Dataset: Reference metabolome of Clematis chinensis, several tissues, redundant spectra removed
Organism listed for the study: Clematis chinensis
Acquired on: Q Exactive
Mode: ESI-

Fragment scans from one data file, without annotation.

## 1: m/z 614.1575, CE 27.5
```
61.9884/100
```

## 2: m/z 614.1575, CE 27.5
```
61.9884/100
```

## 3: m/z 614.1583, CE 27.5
```
61.9884/100
```

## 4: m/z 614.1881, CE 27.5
```
61.9884/100
165.0195/15
180.0435/8
195.0668/7
225.0768/6
166.0229/5
566.2093/5
196.0697/5
179.0354/4
137.0247/3
181.0468/3
358.1375/2
226.0809/2
```

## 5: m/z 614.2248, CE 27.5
```
61.9884/100
96.9602/18
```

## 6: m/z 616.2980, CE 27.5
```
61.9884/100
```

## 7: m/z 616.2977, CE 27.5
```
61.9883/100
```

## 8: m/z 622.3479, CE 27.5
```
59.0139/100
103.0151/88
102.9568/4
279.2335/3
78.9591/2
```

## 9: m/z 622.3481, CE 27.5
```
59.0138/100
103.0151/86
78.9591/3
279.2323/2
102.9569/2
152.9951/2
197.1660/2
```

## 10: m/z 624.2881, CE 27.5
```
61.9883/100
```

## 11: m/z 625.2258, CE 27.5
```
132.0456/100
```

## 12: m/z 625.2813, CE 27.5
```
625.2812/100
511.2117/12
419.0789/6
539.2073/6
487.1407/5
313.1441/3
243.0663/3
501.1576/2
537.1906/2
78.9589/2
61.9882/1
425.1381/1
375.0878/1
147.0335/1
167.8889/1
305.0455/1
506.6172/1
189.1919/1
261.2446/1
```
